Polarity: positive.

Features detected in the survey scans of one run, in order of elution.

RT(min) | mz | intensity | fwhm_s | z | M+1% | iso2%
10.40 | 143.966 | 2.3e1 | 4 | - | - | -
10.40 | 241.897 | 2.0e1 | 4 | - | - | -
10.40 | 117.961 | 1.1e1 | 6 | - | - | -
10.40 | 114.977 | 6.8e0 | 6 | - | - | -
10.41 | 115.967 | 1.8e1 | 13 | - | - | -
10.42 | 144.988 | 8.1e0 | 7 | - | - | -
10.43 | 366.151 | 1.6e1 | 7 | - | - | -
10.43 | 110.528 | 7.6e0 | 4 | - | - | -
10.43 | 153.985 | 7.1e0 | 5 | - | - | -
10.44 | 112.523 | 1.3e1 | 4 | - | - | -
10.44 | 355.281 | 7.1e0 | 4 | - | - | -
10.44 | 261.232 | 2.4e1 | 8 | - | - | -
10.45 | 731.280 | 2.6e1 | 8 | - | - | -
10.45 | 700.383 | 1.5e1 | 4 | - | - | -
10.46 | 294.215 | 1.4e1 | 2 | - | - | -
10.46 | 223.992 | 5.1e0 | 5 | - | - | -
10.47 | 335.268 | 3.8e1 | 3 | - | - | -
10.47 | 354.285 | 3.5e1 | 7 | - | - | -
10.47 | 659.373 | 2.3e1 | 5 | - | - | -
10.47 | 102.095 | 1.6e1 | 18 | - | - | -
10.48 | 730.288 | 4.6e1 | 8 | - | - | -
10.48 | 695.430 | 1.9e1 | 3 | - | - | -
10.48 | 367.654 | 1.0e1 | 4 | - | - | -
10.48 | 390.330 | 7.2e0 | 5 | - | - | -
10.48 | 243.215 | 7.1e0 | 5 | - | - | -
10.48 | 100.017 | 6.1e0 | 4 | - | - | -
10.49 | 182.985 | 3.9e1 | 8 | - | - | -
10.49 | 201.017 | 2.3e1 | 9 | - | - | -
10.49 | 111.983 | 1.3e1 | 6 | - | - | -
10.49 | 569.236 | 9.1e0 | 4 | - | - | -
10.49 | 303.884 | 9.1e0 | 5 | - | - | -
10.49 | 186.967 | 3.8e1 | 10 | - | - | -
10.49 | 185.992 | 1.3e1 | 7 | - | - | -
10.49 | 262.230 | 5.1e0 | 5 | - | - | -
10.51 | 367.152 | 2.5e1 | 4 | - | - | -
10.51 | 110.524 | 8.1e0 | 6 | - | - | -
10.52 | 130.972 | 2.7e1 | 16 | - | - | -
10.52 | 294.224 | 1.1e1 | 4 | - | - | -
10.52 | 595.293 | 1.0e1 | 6 | - | - | -
10.52 | 169.979 | 9.1e0 | 4 | - | - | -
10.52 | 166.002 | 6.1e0 | 7 | - | - | -
10.52 | 107.077 | 5.1e0 | 6 | - | - | -
10.55 | 258.898 | 8.1e0 | 3 | - | - | -
10.55 | 100.015 | 7.1e0 | 4 | - | - | -
10.58 | 115.969 | 2.5e1 | 6 | - | - | -
10.58 | 185.988 | 1.1e1 | 7 | - | - | -
10.59 | 169.984 | 1.3e1 | 4 | - | - | -
10.60 | 477.285 | 2.5e1 | 6 | - | - | -
10.60 | 117.962 | 8.1e0 | 4 | - | - | -
10.60 | 111.522 | 1.8e1 | 5 | - | - | -
10.60 | 142.959 | 5.1e0 | 8 | - | - | -
10.61 | 182.989 | 2.9e1 | 10 | - | - | -
10.62 | 241.896 | 1.8e1 | 5 | - | - | -
10.62 | 110.519 | 8.1e0 | 9 | - | - | -
10.63 | 492.280 | 2.2e1 | 10 | - | - | -
10.63 | 112.968 | 1.5e1 | 3 | - | - | -
10.64 | 154.997 | 3.4e1 | 9 | - | - | -
10.64 | 101.013 | 7.1e0 | 10 | - | - | -
10.65 | 700.359 | 1.6e1 | 5 | - | - | -
10.65 | 137.968 | 6.1e0 | 4 | - | - | -
10.66 | 142.965 | 1.3e1 | 7 | - | - | -
10.66 | 184.985 | 1.9e1 | 5 | - | - | -
10.67 | 112.519 | 1.3e1 | 6 | - | - | -
10.67 | 287.620 | 5.1e0 | 3 | - | - | -
10.68 | 275.202 | 1.4e1 | 4 | - | - | -
10.69 | 158.969 | 4.3e1 | 3 | - | - | -
10.69 | 731.309 | 1.2e1 | 4 | - | - | -
10.69 | 144.986 | 8.3e0 | 4 | - | - | -
10.71 | 128.954 | 3.4e1 | 6 | - | - | -
10.71 | 201.011 | 2.0e1 | 7 | - | - | -
10.72 | 100.018 | 7.1e0 | 5 | - | - | -
10.73 | 694.413 | 2.5e1 | 5 | - | - | -
10.73 | 184.994 | 2.1e1 | 3 | - | - | -
10.73 | 141.002 | 1.1e1 | 4 | - | - | -
10.73 | 114.980 | 6.6e0 | 6 | - | - | -
10.76 | 139.993 | 3.1e1 | 8 | - | - | -
10.76 | 155.001 | 2.4e1 | 7 | - | - | -
10.76 | 100.014 | 1.2e1 | 6 | - | - | -
10.77 | 130.968 | 2.1e1 | 3 | - | - | -
10.77 | 367.161 | 1.3e1 | 5 | - | - | -
10.78 | 186.959 | 2.5e1 | 5 | - | - | -
10.78 | 140.996 | 1.6e1 | 5 | - | - | -
10.78 | 286.642 | 5.1e0 | 4 | - | - | -
10.79 | 111.522 | 2.0e1 | 10 | - | - | -
10.80 | 113.019 | 1.5e1 | 5 | - | - | -
10.80 | 303.889 | 6.1e0 | 4 | - | - | -
10.81 | 111.528 | 2.1e1 | 8 | - | - | -
10.81 | 243.890 | 7.1e0 | 4 | - | - | -
10.81 | 335.268 | 7.1e0 | 3 | - | - | -
10.82 | 143.963 | 3.1e1 | 8 | - | - | -
10.82 | 112.524 | 1.3e1 | 10 | - | - | -
10.82 | 110.523 | 6.1e0 | 3 | - | - | -
10.83 | 115.971 | 2.1e1 | 17 | - | - | -
10.85 | 182.986 | 3.8e1 | 6 | - | - | -
10.85 | 477.295 | 1.6e1 | 6 | - | - | -
10.86 | 278.228 | 1.7e1 | 4 | - | - | -
10.86 | 145.960 | 1.0e1 | 3 | - | - | -
10.87 | 117.964 | 1.5e1 | 11 | - | - | -
10.87 | 492.281 | 1.0e1 | 7 | - | - | -
10.87 | 201.013 | 1.7e1 | 4 | - | - | -
